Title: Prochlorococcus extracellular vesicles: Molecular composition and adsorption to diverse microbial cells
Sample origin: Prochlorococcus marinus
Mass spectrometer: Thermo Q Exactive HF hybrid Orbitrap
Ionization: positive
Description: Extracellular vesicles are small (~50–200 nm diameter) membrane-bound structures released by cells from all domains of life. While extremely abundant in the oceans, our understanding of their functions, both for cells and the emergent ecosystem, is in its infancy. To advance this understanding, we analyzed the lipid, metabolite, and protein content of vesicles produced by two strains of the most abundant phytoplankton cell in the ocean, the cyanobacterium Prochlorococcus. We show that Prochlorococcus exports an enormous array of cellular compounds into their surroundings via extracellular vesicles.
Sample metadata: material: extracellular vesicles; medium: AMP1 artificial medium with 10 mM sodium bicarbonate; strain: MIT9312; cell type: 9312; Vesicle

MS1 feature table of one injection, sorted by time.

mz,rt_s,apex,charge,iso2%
125.090,240,3.9e4,-,-
204.124,241,4.9e4,-,-
266.173,241,3.8e4,-,-
182.190,242,4.0e4,-,-
133.105,243,3.1e5,-,-
306.181,244,4.8e4,-,-
218.103,244,4.0e4,-,-
116.144,244,3.8e4,-,-
198.185,245,8.2e4,-,-
86.097,245,3.8e4,-,-
194.128,246,4.2e4,-,-
220.119,246,4.0e4,-,-
156.991,246,3.8e4,-,-
195.186,247,7.6e4,-,-
127.062,248,4.3e5,-,-
150.128,248,4.5e4,-,-
141.202,248,4.5e4,-,-
209.165,249,6.0e4,-,-
96.922,249,4.8e4,-,-
123.941,249,4.1e4,-,-
302.196,250,4.1e4,-,-
142.948,250,3.8e4,-,-
98.061,251,1.4e5,-,-
680.480,251,4.7e4,-,-
338.342,256,2.7e5,-,-
214.984,257,3.9e4,-,-
199.157,258,1.1e5,-,-
263.248,258,5.5e4,-,-
200.165,259,5.1e4,-,-
260.186,259,4.1e4,-,-
407.375,260,1.0e5,-,-
259.191,260,4.5e4,-,-
172.133,261,1.0e5,-,-
390.348,261,7.0e4,-,-
239.223,261,3.9e4,-,-
227.175,261,3.8e4,-,-
181.127,262,1.3e5,-,-
238.167,262,9.5e4,-,-
315.301,262,8.4e4,-,-
273.298,262,4.8e4,-,-
186.222,263,1.7e5,-,-
251.212,263,6.1e4,-,-
174.149,263,4.4e4,-,-
200.237,263,3.9e4,-,-
241.227,264,1.0e5,-,-
124.041,264,5.8e4,-,-
237.196,264,4.6e4,-,-
353.353,264,4.2e4,-,-
230.194,264,3.8e4,-,-
226.128,268,4.2e4,-,-
247.180,268,4.1e4,-,-
209.102,268,1.1e5,-,-
134.118,270,6.6e4,-,-
89.080,270,5.4e4,-,-
174.113,270,4.5e4,-,-
192.123,271,5.1e4,-,-
231.084,274,9.9e4,-,-
102.034,275,4.7e4,-,-
181.102,276,6.0e4,-,-
482.405,276,5.7e4,-,-
218.104,276,4.2e4,-,-
117.103,277,6.4e4,-,-
457.350,277,5.0e4,-,-
383.218,277,4.1e4,-,-
537.166,277,3.9e4,-,-
225.197,278,9.4e4,-,-
143.114,278,8.5e4,-,-
335.158,278,7.6e4,-,-
160.097,278,5.3e4,-,-
220.119,278,4.6e4,-,-
244.002,278,4.6e4,-,-
168.088,278,4.0e4,-,-
199.119,279,4.3e4,-,-
135.097,279,3.8e4,-,-
123.941,279,3.8e4,-,-
140.068,280,1.7e5,-,-
206.025,280,1.1e5,-,-
86.097,280,4.2e4,-,-
273.298,281,5.1e4,-,-
420.332,281,5.1e4,-,-
198.124,281,4.2e4,-,-
365.207,281,4.0e4,-,-
265.264,281,3.9e4,-,-
124.041,282,5.9e4,-,-
182.173,282,5.6e4,-,-
129.139,282,3.8e4,-,-
265.189,283,1.9e5,-,-
250.892,283,1.0e5,-,-
408.368,283,7.0e4,-,-
443.334,283,6.6e4,-,-
399.308,283,6.4e4,-,-
588.457,283,6.3e4,-,-
351.952,283,5.7e4,-,-
392.292,283,5.6e4,-,-
350.327,283,5.3e4,-,-
197.103,283,4.9e4,-,-
496.421,283,4.7e4,-,-
198.113,283,4.4e4,-,-
187.098,283,4.4e4,-,-
154.061,283,4.3e4,-,-
209.127,283,4.1e4,-,-
213.094,283,4.0e4,-,-
209.201,283,3.9e4,-,-
227.139,283,3.8e4,-,-
452.395,284,7.8e4,-,-
84.081,284,4.4e4,-,-
194.997,284,3.9e4,-,-
247.180,284,3.8e4,-,-
206.104,285,6.3e4,-,-
264.159,288,4.0e4,-,-
115.050,290,4.1e4,-,-
421.173,290,6.0e4,-,-
169.134,290,3.8e4,-,-
365.136,291,5.1e4,-,-
172.206,291,4.1e4,-,-
405.200,292,2.0e5,-,-
283.166,292,1.1e5,2,-
85.051,292,5.7e4,-,-
123.079,294,4.2e4,-,-
266.173,294,3.9e4,-,-
245.150,294,3.9e4,-,-
199.108,295,5.9e4,-,-
425.287,295,4.8e4,-,-
185.092,295,3.9e4,-,-
168.946,296,1.6e5,-,-
80.948,296,9.8e4,-,-
163.076,296,6.0e4,-,-
120.091,296,4.2e4,-,-
279.019,296,4.2e4,-,-
146.093,297,7.4e4,-,-
376.319,297,6.8e4,-,-
124.041,297,6.0e4,-,-
232.154,299,7.2e4,-,-
177.132,299,6.0e4,-,-
185.115,299,5.7e4,-,-
94.930,299,4.7e4,-,-
292.876,299,4.7e4,-,-
120.102,300,1.8e5,-,-
160.901,300,1.8e5,-,-
394.353,300,1.1e5,-,-
104.107,300,7.2e4,-,-
309.131,300,5.2e4,-,-
399.251,300,5.2e4,-,-
382.149,300,4.8e4,-,-
114.103,300,4.5e4,-,-
436.152,300,4.0e4,-,-
124.042,301,5.4e4,-,-
112.062,302,8.3e4,-,-
454.103,302,4.0e4,-,-
169.134,302,3.8e4,-,-
531.201,304,3.4e5,1,-
452.147,304,2.0e5,-,-
587.453,304,1.4e5,-,-
555.318,304,5.8e4,-,-
494.042,304,4.1e4,-,-
168.102,305,5.5e4,-,-
256.059,305,4.9e4,-,-
107.061,305,4.0e4,-,-
140.143,305,3.9e4,-,-
146.925,306,7.8e4,-,-
384.156,307,1.3e5,1,-
438.379,307,1.0e5,-,-
138.092,308,4.8e4,-,-
194.128,308,4.1e4,-,-
237.196,310,3.9e4,-,-
432.238,311,5.9e4,-,-
124.041,311,5.6e4,-,-
405.135,312,1.4e5,-,-
334.022,312,5.0e4,-,-
294.952,313,7.2e4,-,-
207.186,313,4.8e4,-,-
181.097,314,5.2e4,-,-
415.104,314,4.0e4,-,-
265.264,314,3.8e4,-,-
375.049,315,4.4e4,-,-
218.103,315,4.1e4,-,-
84.081,315,3.8e4,-,-
144.081,316,4.5e4,-,-
152.071,318,1.7e5,-,-
216.159,318,8.2e4,-,-
180.138,318,5.8e4,-,-
274.910,319,1.0e5,-,-
202.975,319,4.8e4,-,-
610.184,320,3.3e5,1,-
199.180,320,1.5e5,-,-
92.037,320,1.2e5,-,-
187.127,320,7.8e4,-,-
149.023,320,7.4e4,-,-
179.064,320,7.2e4,-,-
684.203,320,4.9e4,-,-
190.957,321,5.1e4,-,-
180.113,321,3.9e4,-,-
146.081,322,1.7e5,-,-
188.093,322,1.2e5,-,-
194.104,322,4.1e4,-,-
124.041,323,5.5e4,-,-
187.098,323,4.3e4,-,-
111.075,323,3.8e4,-,-
177.077,324,7.8e4,-,-
136.062,325,3.6e5,-,-
